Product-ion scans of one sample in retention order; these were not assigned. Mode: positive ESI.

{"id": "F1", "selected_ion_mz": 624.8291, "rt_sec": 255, "msms": [[189.092,324],[201.125,656],[211.140,347],[212.101,347],[217.078,999],[226.114,395],[229.155,517],[230.115,513],[243.134,352],[244.169,332],[263.138,466],[326.209,344],[331.161,363],[360.192,730],[462.285,387],[502.315,320],[582.966,320],[595.309,347]]}

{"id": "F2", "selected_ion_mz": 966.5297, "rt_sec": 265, "msms": [[264.144,55],[274.098,41],[360.192,999],[361.197,191],[409.211,77],[459.262,51],[508.277,175],[509.280,49],[607.343,126],[608.349,67]]}

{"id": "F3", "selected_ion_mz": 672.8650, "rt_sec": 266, "msms": [[116.072,302],[226.120,201],[229.150,312],[230.113,267],[231.109,232],[245.113,923],[299.177,185],[360.193,224],[397.245,263],[414.255,224],[473.278,999],[474.280,421],[475.282,245],[496.313,238],[584.319,197],[606.350,201],[624.370,222],[670.295,251]]}

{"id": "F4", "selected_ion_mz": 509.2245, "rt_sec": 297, "msms": [[112.075,120],[131.001,183],[141.066,120],[158.115,124],[174.135,127],[233.023,188],[235.115,204],[247.047,161],[284.062,129],[285.166,999],[285.210,215],[286.169,184],[287.197,122],[297.955,124],[341.232,140],[401.078,127],[411.190,125],[417.247,122]]}

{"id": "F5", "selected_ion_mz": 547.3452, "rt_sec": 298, "msms": [[87.888,101],[118.084,96],[131.000,126],[135.047,114],[167.085,103],[233.120,99],[251.003,114],[285.168,999],[286.166,178],[301.159,96],[327.913,106],[345.069,114],[347.147,96],[415.705,109],[430.165,96],[449.092,134],[457.561,136],[532.253,148]]}

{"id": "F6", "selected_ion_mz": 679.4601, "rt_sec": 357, "msms": [[149.011,108],[169.013,112],[220.065,114],[269.136,126],[281.112,104],[315.989,142],[356.886,108],[386.162,118],[429.151,102],[436.019,104],[437.203,240],[457.115,134],[489.011,98],[535.910,98],[550.047,120],[568.305,102],[596.338,118],[679.460,999]]}

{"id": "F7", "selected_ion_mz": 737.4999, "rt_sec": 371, "msms": [[116.068,136],[135.003,132],[203.046,116],[233.129,127],[247.075,118],[328.064,127],[328.215,143],[332.167,129],[428.200,118],[437.196,677],[438.199,302],[461.178,118],[463.821,118],[534.044,134],[538.029,148],[599.994,134],[643.277,116],[737.504,999]]}

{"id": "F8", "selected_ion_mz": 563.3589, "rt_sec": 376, "msms": [[191.083,91],[192.995,103],[214.095,86],[233.122,91],[253.101,91],[257.137,103],[275.018,110],[292.162,755],[293.166,197],[293.209,95],[294.183,999],[294.244,114],[295.185,344],[312.191,127],[357.118,86],[397.927,89],[413.038,94],[474.182,89]]}

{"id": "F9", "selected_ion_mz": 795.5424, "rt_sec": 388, "msms": [[101.060,103],[102.068,115],[123.115,99],[131.082,146],[176.139,119],[282.984,119],[339.291,113],[350.016,127],[378.972,105],[467.208,113],[550.853,99],[555.538,172],[582.030,103],[588.108,113],[602.367,113],[623.510,123],[626.930,140],[795.545,999]]}

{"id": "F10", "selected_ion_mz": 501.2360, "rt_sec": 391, "msms": [[131.004,147],[150.037,149],[221.092,231],[263.240,142],[301.200,156],[307.080,183],[317.140,607],[326.216,144],[335.153,999],[335.658,149],[336.159,344],[347.177,156],[353.162,968],[355.165,253],[409.189,729],[410.185,397],[412.205,156],[435.140,142]]}

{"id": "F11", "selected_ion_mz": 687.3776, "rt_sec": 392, "msms": [[144.080,48],[177.980,50],[188.193,42],[317.142,70],[335.152,251],[335.194,50],[353.163,277],[354.168,66],[357.743,42],[374.213,42],[407.145,45],[409.191,999],[410.191,322],[411.192,65],[413.176,42],[595.329,41]]}

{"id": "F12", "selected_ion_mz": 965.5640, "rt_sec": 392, "msms": [[409.189,999],[410.194,343],[411.190,59],[595.330,130],[596.332,60],[687.375,63]]}

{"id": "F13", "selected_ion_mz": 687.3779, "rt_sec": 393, "msms": [[66.038,60],[136.051,67],[197.127,59],[225.032,60],[231.172,79],[277.054,63],[317.141,106],[323.155,94],[335.153,379],[336.155,75],[338.158,62],[353.164,434],[354.171,77],[359.885,69],[409.190,999],[410.190,410],[411.191,74],[595.327,115]]}

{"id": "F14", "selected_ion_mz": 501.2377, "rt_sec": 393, "msms": [[149.013,102],[185.002,107],[301.173,141],[306.697,102],[313.277,103],[317.138,399],[335.014,100],[335.151,999],[336.163,253],[337.160,136],[340.311,110],[353.120,103],[353.163,753],[354.168,171],[356.154,115],[409.190,602],[410.194,139],[476.212,100]]}

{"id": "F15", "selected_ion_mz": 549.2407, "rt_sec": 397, "msms": [[117.073,137],[131.002,166],[133.079,179],[163.106,135],[215.092,146],[253.001,137],[278.701,137],[301.066,150],[330.149,161],[420.164,153],[456.911,141],[457.195,179],[475.199,999],[476.206,274],[493.218,168],[493.259,161],[494.224,201],[495.217,245]]}

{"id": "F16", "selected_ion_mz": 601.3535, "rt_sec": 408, "msms": [[123.113,125],[129.104,155],[136.081,114],[149.013,265],[156.927,125],[157.121,119],[211.124,116],[257.159,116],[260.043,129],[301.210,116],[312.152,121],[328.333,127],[357.184,383],[370.862,129],[419.263,125],[455.303,144],[536.351,119],[601.357,999]]}

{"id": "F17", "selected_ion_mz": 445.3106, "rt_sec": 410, "msms": [[102.058,178],[177.130,187],[188.957,144],[189.972,175],[202.109,125],[222.149,228],[236.910,125],[246.978,132],[261.092,146],[286.133,154],[288.158,132],[291.128,163],[333.193,149],[334.039,149],[347.017,127],[365.184,163],[397.364,139],[445.311,999]]}

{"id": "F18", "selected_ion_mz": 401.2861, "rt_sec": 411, "msms": [[118.917,136],[123.115,122],[151.971,98],[166.008,106],[175.041,96],[179.083,126],[191.172,94],[212.001,132],[219.172,118],[260.993,90],[276.012,90],[290.966,120],[294.025,86],[297.295,108],[304.879,84],[341.217,82],[345.135,132],[401.286,999]]}

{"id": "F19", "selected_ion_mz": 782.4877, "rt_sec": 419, "msms": [[86.095,128],[132.100,999],[136.062,130],[147.064,142],[148.114,132],[158.993,221],[171.137,288],[187.052,144],[189.148,130],[299.144,140],[334.151,142],[538.220,201],[539.237,140],[555.276,160],[683.424,142],[689.342,936],[689.476,130],[690.343,463]]}

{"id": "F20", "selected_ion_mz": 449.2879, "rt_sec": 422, "msms": [[84.080,105],[86.097,109],[111.039,98],[170.017,98],[184.127,113],[192.976,102],[197.080,115],[202.107,102],[213.090,120],[235.960,96],[237.992,103],[240.973,135],[305.222,120],[337.160,111],[341.187,113],[370.250,119],[392.237,100],[449.286,999]]}

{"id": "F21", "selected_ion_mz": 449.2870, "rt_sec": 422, "msms": [[109.058,142],[124.991,154],[152.080,164],[186.107,159],[190.041,142],[202.106,190],[243.120,167],[298.090,167],[300.907,154],[302.932,205],[314.221,142],[326.892,149],[332.222,149],[391.368,177],[401.167,147],[443.461,154],[447.371,142],[449.288,999]]}

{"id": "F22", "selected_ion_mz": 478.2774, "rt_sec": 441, "msms": [[123.076,107],[135.114,124],[138.134,82],[148.083,93],[161.053,89],[164.926,98],[193.084,118],[260.172,82],[280.229,113],[295.938,91],[301.255,95],[310.318,111],[379.139,82],[387.253,84],[393.029,135],[422.301,104],[459.012,95],[478.276,999]]}

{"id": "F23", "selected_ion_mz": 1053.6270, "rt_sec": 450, "msms": [[228.959,76],[319.226,137],[379.172,119],[426.105,65],[456.301,102],[510.124,69],[533.229,67],[538.374,75],[539.288,87],[549.301,999],[549.392,121],[550.303,304],[550.348,76],[550.406,69],[551.307,64],[562.292,93],[570.805,74],[922.014,69]]}

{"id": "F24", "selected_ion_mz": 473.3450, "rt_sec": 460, "msms": [[93.069,112],[141.075,104],[171.077,123],[197.130,103],[198.086,97],[203.047,99],[229.149,116],[281.133,110],[303.157,125],[317.730,114],[338.985,103],[356.222,171],[370.110,101],[417.154,101],[424.241,103],[434.286,99],[470.296,108],[473.347,999]]}

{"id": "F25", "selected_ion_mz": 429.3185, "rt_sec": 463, "msms": [[87.098,94],[102.052,99],[107.085,85],[111.046,122],[128.032,90],[131.004,89],[139.112,83],[175.033,108],[191.073,90],[218.884,94],[282.146,92],[292.925,103],[296.283,96],[309.275,103],[331.265,92],[352.094,92],[372.249,101],[429.317,999]]}

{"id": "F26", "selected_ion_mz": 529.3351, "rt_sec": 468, "msms": [[80.944,481],[87.044,496],[95.086,875],[97.063,539],[111.043,817],[111.119,554],[133.090,561],[135.116,642],[135.153,481],[137.130,591],[153.125,787],[154.998,496],[161.130,678],[171.063,999],[171.136,518],[327.196,853],[373.228,467],[527.308,496]]}

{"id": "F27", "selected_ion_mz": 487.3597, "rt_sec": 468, "msms": [[87.096,94],[164.926,147],[172.065,94],[200.029,110],[223.127,99],[265.178,88],[286.708,96],[290.182,94],[311.249,89],[362.177,113],[388.372,99],[395.203,128],[397.344,91],[407.987,123],[429.253,86],[442.723,93],[443.133,104],[487.359,999]]}

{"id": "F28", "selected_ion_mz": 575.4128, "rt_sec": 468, "msms": [[104.988,80],[133.058,94],[140.106,88],[215.101,79],[233.105,135],[271.191,97],[283.268,79],[321.899,79],[338.117,80],[378.968,80],[379.170,999],[380.167,308],[381.170,86],[400.337,95],[452.971,98],[470.393,91],[545.347,82],[575.413,508]]}

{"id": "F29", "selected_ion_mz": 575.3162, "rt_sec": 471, "msms": [[104.992,165],[149.021,99],[233.114,100],[282.156,58],[284.267,48],[295.161,55],[379.172,999],[379.256,49],[380.174,121],[381.180,50],[382.175,57],[397.179,59],[401.230,47],[411.231,60],[429.061,53],[461.948,48],[470.856,66],[575.317,84]]}

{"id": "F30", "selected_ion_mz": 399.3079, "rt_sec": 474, "msms": [[109.104,121],[121.061,133],[133.097,121],[153.123,118],[176.060,104],[177.156,118],[179.061,82],[190.836,106],[232.992,82],[246.073,106],[287.129,96],[288.110,98],[296.290,98],[297.283,94],[343.220,80],[357.140,78],[387.112,116],[399.306,999]]}

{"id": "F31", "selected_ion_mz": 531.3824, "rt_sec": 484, "msms": [[85.029,123],[119.006,144],[163.034,159],[171.065,123],[209.128,142],[229.193,121],[230.151,142],[302.129,154],[323.042,144],[339.251,142],[351.062,135],[351.166,128],[379.224,140],[401.990,137],[418.238,133],[419.206,163],[457.501,125],[531.387,999]]}

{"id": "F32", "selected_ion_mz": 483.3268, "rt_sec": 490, "msms": [[118.083,120],[140.069,302],[155.070,132],[173.068,134],[192.998,143],[220.177,157],[238.965,127],[248.123,148],[295.192,232],[295.271,127],[296.207,123],[297.185,123],[301.058,129],[309.194,123],[347.254,118],[367.916,120],[369.221,127],[483.327,999]]}

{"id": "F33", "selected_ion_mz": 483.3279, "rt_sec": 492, "msms": [[101.931,70],[107.087,49],[164.916,45],[168.068,48],[184.891,50],[196.065,72],[205.113,48],[211.127,75],[221.104,45],[223.139,64],[237.134,46],[267.157,134],[294.991,48],[295.185,154],[296.192,50],[299.064,71],[365.256,46],[483.329,999]]}

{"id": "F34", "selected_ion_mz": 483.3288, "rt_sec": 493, "msms": [[126.062,85],[142.935,85],[158.841,76],[174.043,80],[184.975,76],[208.140,95],[212.160,115],[215.083,95],[225.032,78],[239.085,95],[281.055,79],[295.188,203],[300.067,82],[323.993,92],[355.194,95],[366.150,98],[473.209,86],[483.328,999]]}

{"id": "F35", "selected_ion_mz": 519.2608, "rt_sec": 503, "msms": [[128.047,109],[169.145,109],[171.050,117],[175.033,148],[184.132,113],[191.144,111],[219.040,97],[251.050,231],[254.153,132],[262.946,99],[295.179,99],[363.168,119],[436.725,159],[503.010,220],[516.354,122],[517.298,185],[517.362,154],[519.259,999]]}

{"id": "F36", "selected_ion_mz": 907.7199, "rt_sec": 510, "msms": [[175.109,52],[235.075,54],[242.282,148],[258.146,57],[262.914,49],[336.161,48],[359.297,47],[432.262,47],[462.328,47],[465.353,999],[465.977,60],[466.361,279],[467.360,56],[468.366,49],[479.993,47],[530.919,52],[685.430,61],[861.612,49]]}

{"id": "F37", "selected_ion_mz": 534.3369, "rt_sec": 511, "msms": [[141.030,85],[204.107,91],[219.175,88],[220.094,117],[247.147,93],[277.056,90],[291.087,82],[307.107,90],[366.155,106],[379.313,83],[422.219,212],[423.215,123],[475.283,107],[478.272,181],[479.283,143],[497.291,160],[532.380,98],[534.343,999]]}

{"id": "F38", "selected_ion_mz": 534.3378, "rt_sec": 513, "msms": [[83.093,96],[122.061,63],[184.891,72],[193.117,68],[222.103,138],[230.034,78],[276.161,67],[289.093,72],[378.284,73],[422.215,413],[423.266,77],[424.272,71],[441.219,86],[465.353,122],[471.106,68],[519.406,69],[531.372,66],[534.339,999]]}

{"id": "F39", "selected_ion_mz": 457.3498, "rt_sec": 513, "msms": [[82.914,68],[107.048,68],[111.044,99],[139.108,67],[153.123,67],[163.116,71],[166.990,60],[183.141,80],[260.220,70],[273.067,66],[288.154,79],[295.227,64],[326.014,64],[327.078,83],[339.218,75],[365.667,87],[455.280,66],[457.351,999]]}

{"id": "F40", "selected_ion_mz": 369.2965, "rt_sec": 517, "msms": [[86.097,155],[96.090,98],[102.092,116],[113.091,98],[134.115,105],[162.046,109],[178.099,109],[183.184,257],[184.907,77],[212.867,68],[260.121,121],[268.178,89],[284.062,148],[284.152,105],[324.325,482],[325.331,203],[345.205,118],[369.296,999]]}

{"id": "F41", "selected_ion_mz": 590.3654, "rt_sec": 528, "msms": [[159.111,95],[189.121,95],[216.139,130],[234.148,164],[244.137,138],[262.143,407],[280.154,200],[414.255,115],[416.213,92],[418.222,200],[419.218,149],[478.226,110],[528.328,102],[530.344,524],[531.348,400],[584.984,109],[588.341,160],[590.365,999]]}

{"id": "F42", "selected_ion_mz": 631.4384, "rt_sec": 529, "msms": [[104.064,166],[175.033,116],[176.060,116],[281.839,154],[323.113,154],[330.665,130],[341.944,140],[345.804,119],[389.247,133],[402.078,159],[437.340,126],[438.288,157],[454.801,126],[489.372,116],[503.325,116],[526.375,133],[541.307,180],[631.433,999]]}

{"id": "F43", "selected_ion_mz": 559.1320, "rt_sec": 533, "msms": [[55.031,163],[87.044,145],[93.069,201],[110.912,134],[181.155,143],[184.889,156],[199.167,143],[204.986,152],[223.062,139],[227.212,132],[233.129,143],[268.100,125],[299.068,132],[301.055,132],[357.066,136],[363.318,125],[556.843,150],[559.131,999]]}

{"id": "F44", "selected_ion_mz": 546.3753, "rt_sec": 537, "msms": [[79.055,220],[87.098,163],[138.136,142],[141.999,145],[176.055,158],[224.088,154],[225.075,207],[262.144,142],[304.114,239],[312.928,145],[321.864,156],[353.315,154],[358.347,142],[416.248,142],[434.251,459],[435.251,342],[544.354,257],[546.376,999]]}

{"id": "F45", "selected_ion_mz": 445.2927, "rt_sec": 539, "msms": [[95.083,90],[108.048,105],[151.157,96],[176.076,112],[207.076,154],[237.144,99],[244.222,90],[293.144,98],[332.178,89],[333.169,372],[351.424,96],[369.333,119],[389.230,170],[390.234,139],[399.233,128],[428.431,90],[443.337,131],[445.293,999]]}

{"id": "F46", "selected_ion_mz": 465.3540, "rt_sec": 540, "msms": [[89.063,79],[140.071,93],[147.110,67],[159.119,73],[190.125,74],[198.108,75],[206.143,69],[209.125,71],[214.081,71],[241.057,87],[267.043,78],[290.993,68],[306.200,84],[351.175,134],[352.212,129],[432.159,92],[463.350,85],[465.354,999]]}

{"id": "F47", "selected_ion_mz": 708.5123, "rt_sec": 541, "msms": [[124.110,355],[164.019,343],[223.101,378],[235.161,349],[259.198,390],[285.838,425],[323.148,367],[324.205,349],[332.142,396],[409.258,355],[421.248,349],[495.269,573],[501.380,384],[551.328,349],[607.392,999],[663.450,378],[706.415,467],[708.516,952]]}

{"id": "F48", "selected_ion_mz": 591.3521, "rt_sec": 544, "msms": [[118.084,175],[163.075,196],[173.129,162],[178.902,170],[181.169,180],[217.120,178],[235.133,999],[263.128,353],[281.140,237],[282.139,379],[286.138,198],[310.181,178],[310.309,330],[420.298,227],[530.335,183],[531.328,554],[532.341,209],[591.351,914]]}

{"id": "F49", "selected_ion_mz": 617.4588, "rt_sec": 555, "msms": [[133.085,160],[199.119,140],[213.145,149],[311.157,128],[312.841,167],[322.817,135],[340.204,128],[344.832,123],[347.788,130],[384.769,142],[467.329,181],[479.261,142],[505.285,149],[537.406,128],[558.438,126],[614.721,130],[615.439,135],[617.456,999]]}

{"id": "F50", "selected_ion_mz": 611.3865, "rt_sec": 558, "msms": [[87.044,165],[89.063,144],[145.091,151],[175.130,139],[203.125,223],[229.136,168],[251.097,208],[282.273,163],[294.131,156],[326.295,137],[337.131,137],[342.297,144],[479.277,146],[495.420,137],[576.882,187],[591.377,141],[595.481,158],[611.390,999]]}

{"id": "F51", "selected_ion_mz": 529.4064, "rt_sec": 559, "msms": [[95.084,109],[151.040,106],[162.050,109],[165.054,97],[175.030,94],[176.071,95],[177.053,111],[185.083,223],[194.044,97],[196.071,123],[199.058,100],[211.061,180],[251.296,126],[281.148,95],[289.066,114],[485.303,94],[527.375,94],[529.405,999]]}

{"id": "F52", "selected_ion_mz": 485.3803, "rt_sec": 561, "msms": [[65.962,84],[88.913,90],[135.113,65],[147.119,68],[184.883,68],[209.110,64],[210.046,48],[233.147,55],[249.142,66],[329.177,59],[351.185,66],[371.284,54],[409.321,49],[452.388,51],[458.352,54],[482.347,54],[483.335,71],[485.381,999]]}

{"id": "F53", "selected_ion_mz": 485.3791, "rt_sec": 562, "msms": [[140.962,130],[161.129,141],[163.108,93],[179.069,143],[200.975,96],[234.229,93],[235.987,109],[242.853,139],[270.939,132],[297.211,127],[335.960,86],[398.971,102],[399.304,109],[442.376,121],[461.366,114],[483.326,102],[483.381,96],[485.382,999]]}

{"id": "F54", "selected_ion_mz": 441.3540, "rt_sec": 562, "msms": [[80.949,111],[84.078,137],[95.082,140],[120.077,148],[125.097,120],[135.116,111],[179.176,122],[184.897,126],[214.002,124],[224.147,120],[237.106,146],[259.207,151],[301.787,115],[352.676,142],[399.237,109],[401.301,113],[431.985,115],[441.354,999]]}

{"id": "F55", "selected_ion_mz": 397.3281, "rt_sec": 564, "msms": [[91.055,105],[119.086,108],[122.052,117],[147.025,112],[170.996,112],[184.160,156],[227.143,144],[284.810,115],[287.113,121],[295.118,135],[296.283,165],[301.142,121],[351.189,101],[355.202,105],[357.280,101],[367.662,108],[395.378,103],[397.328,999]]}

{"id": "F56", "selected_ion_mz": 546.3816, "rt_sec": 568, "msms": [[165.049,124],[183.062,262],[185.079,161],[207.128,188],[209.082,181],[245.098,106],[376.181,118],[378.186,128],[393.298,108],[432.238,214],[434.251,293],[437.215,276],[489.308,101],[491.312,129],[543.423,177],[544.368,344],[544.425,105],[546.377,999]]}

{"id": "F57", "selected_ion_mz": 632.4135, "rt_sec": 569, "msms": [[121.105,68],[169.045,95],[211.097,71],[238.136,59],[266.137,120],[280.157,92],[293.173,171],[294.174,75],[304.154,64],[308.151,151],[322.721,58],[330.228,64],[460.261,82],[572.392,263],[573.395,73],[573.521,59],[630.397,94],[632.412,999]]}

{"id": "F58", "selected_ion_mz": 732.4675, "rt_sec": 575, "msms": [[87.046,80],[306.167,140],[311.142,90],[404.741,123],[537.292,119],[551.345,100],[554.327,90],[590.508,118],[598.885,92],[601.515,81],[620.333,89],[670.427,107],[671.445,91],[672.445,312],[687.438,243],[688.460,115],[730.444,87],[732.467,999]]}

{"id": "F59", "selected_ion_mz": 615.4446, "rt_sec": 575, "msms": [[86.096,139],[136.880,141],[154.089,126],[160.036,135],[161.018,124],[226.056,124],[228.084,126],[230.921,131],[246.105,116],[252.160,150],[282.146,146],[295.114,122],[363.257,114],[411.275,116],[568.410,116],[612.382,148],[613.293,139],[615.445,999]]}

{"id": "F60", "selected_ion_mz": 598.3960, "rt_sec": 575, "msms": [[133.085,162],[144.073,120],[166.092,182],[180.109,148],[184.978,110],[188.104,96],[210.199,107],[232.119,102],[233.111,104],[250.254,96],[283.182,106],[323.343,122],[339.343,99],[344.788,104],[419.255,101],[449.813,114],[471.391,107],[598.397,999]]}

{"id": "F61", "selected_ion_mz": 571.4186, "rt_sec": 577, "msms": [[89.059,86],[109.029,87],[133.088,78],[134.108,78],[144.075,91],[161.035,87],[211.062,107],[221.048,88],[239.156,101],[260.165,78],[272.135,79],[280.196,78],[322.199,127],[379.155,80],[403.215,79],[435.206,103],[516.385,78],[571.414,999]]}

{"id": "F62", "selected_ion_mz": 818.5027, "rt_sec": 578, "msms": [[117.096,154],[157.082,124],[241.143,130],[305.181,122],[332.180,176],[388.240,130],[392.204,162],[395.164,158],[449.155,120],[481.288,126],[505.336,126],[685.433,124],[757.490,156],[759.475,124],[815.449,136],[815.529,132],[815.640,128],[818.506,999]]}

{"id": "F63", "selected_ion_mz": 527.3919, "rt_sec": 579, "msms": [[88.075,133],[125.046,131],[153.057,115],[157.077,107],[165.084,107],[173.095,125],[184.065,127],[184.885,164],[190.022,123],[199.094,117],[203.092,127],[226.143,115],[337.179,101],[399.257,111],[439.038,129],[490.305,113],[525.409,111],[527.388,999]]}

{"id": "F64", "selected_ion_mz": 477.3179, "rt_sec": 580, "msms": [[125.060,78],[133.088,67],[153.054,329],[177.125,75],[184.886,83],[207.177,74],[232.131,77],[243.203,97],[254.083,74],[311.292,111],[322.028,79],[333.008,72],[365.192,406],[366.190,145],[391.308,68],[475.255,75],[475.288,154],[477.318,999]]}

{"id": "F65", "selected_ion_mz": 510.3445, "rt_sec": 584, "msms": [[133.084,247],[144.079,126],[149.022,138],[156.151,138],[166.087,132],[173.058,136],[175.093,126],[181.046,136],[185.148,134],[188.104,134],[210.115,151],[254.137,158],[254.822,126],[265.154,126],[280.109,132],[343.129,128],[371.152,141],[510.342,999]]}

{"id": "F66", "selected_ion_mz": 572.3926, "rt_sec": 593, "msms": [[119.050,146],[147.115,234],[177.087,159],[177.133,126],[192.143,112],[193.051,119],[202.121,234],[220.136,110],[248.125,182],[249.125,181],[266.136,253],[348.143,143],[400.245,278],[460.264,295],[461.281,132],[512.369,284],[513.391,163],[572.391,999]]}

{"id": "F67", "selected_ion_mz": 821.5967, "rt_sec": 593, "msms": [[192.108,136],[341.349,107],[367.403,147],[413.259,334],[414.271,231],[429.312,120],[431.183,157],[431.348,260],[490.243,118],[588.992,111],[635.331,142],[683.098,118],[683.368,122],[683.420,118],[685.430,173],[750.285,116],[819.674,136],[821.597,999]]}

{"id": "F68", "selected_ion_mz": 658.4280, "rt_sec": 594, "msms": [[157.102,236],[246.145,191],[254.102,167],[265.098,186],[267.123,173],[273.031,175],[281.028,173],[308.140,151],[355.936,191],[466.342,151],[491.432,165],[495.261,154],[599.424,157],[655.400,151],[656.199,173],[656.467,407],[656.698,154],[658.428,999]]}

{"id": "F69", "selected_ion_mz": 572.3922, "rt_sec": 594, "msms": [[175.034,102],[177.089,186],[202.120,235],[220.138,125],[230.116,158],[247.104,111],[248.087,130],[266.137,136],[331.236,102],[349.168,147],[360.220,126],[400.244,129],[460.265,291],[461.294,297],[462.294,119],[512.373,144],[570.440,102],[572.391,999]]}

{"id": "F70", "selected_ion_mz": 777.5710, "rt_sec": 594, "msms": [[176.132,57],[233.167,59],[360.236,56],[367.185,55],[371.259,72],[379.144,59],[413.266,97],[443.820,65],[475.297,60],[551.324,58],[607.391,59],[611.379,62],[663.452,82],[667.543,63],[774.539,70],[774.592,84],[775.591,58],[777.571,999]]}

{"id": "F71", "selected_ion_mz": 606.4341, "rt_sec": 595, "msms": [[177.091,241],[216.140,236],[219.146,239],[235.131,401],[236.131,220],[258.150,301],[276.161,728],[277.162,220],[304.150,294],[336.177,999],[364.172,241],[434.281,350],[435.289,287],[494.307,278],[495.311,278],[603.408,413],[604.420,290],[606.432,399]]}

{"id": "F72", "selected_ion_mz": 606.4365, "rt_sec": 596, "msms": [[149.091,209],[190.117,296],[217.122,357],[245.111,229],[248.133,215],[258.146,607],[276.159,999],[277.161,300],[322.164,859],[323.164,288],[336.182,325],[364.176,282],[365.187,240],[434.293,528],[435.299,340],[448.303,207],[604.422,181],[606.437,964]]}

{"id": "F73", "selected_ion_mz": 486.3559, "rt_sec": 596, "msms": [[102.060,169],[135.075,211],[172.118,239],[190.897,198],[224.082,268],[231.783,179],[256.202,290],[262.103,223],[318.319,182],[321.166,182],[374.232,562],[375.239,169],[376.231,236],[433.421,169],[471.461,195],[483.353,166],[484.379,233],[486.358,999]]}

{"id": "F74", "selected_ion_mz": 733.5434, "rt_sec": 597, "msms": [[87.044,57],[107.087,53],[195.012,50],[196.007,54],[197.113,53],[203.120,56],[236.162,57],[249.108,60],[299.729,57],[371.150,51],[379.852,62],[381.314,52],[392.840,53],[458.336,62],[465.286,52],[563.370,55],[598.038,51],[733.544,999]]}

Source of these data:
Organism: Pseudomonas aeruginosa
MS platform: maXis
Preparation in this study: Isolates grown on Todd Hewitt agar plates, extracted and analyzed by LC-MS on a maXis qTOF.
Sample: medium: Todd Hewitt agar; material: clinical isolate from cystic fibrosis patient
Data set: CF Strains Todd Hewitt Agar
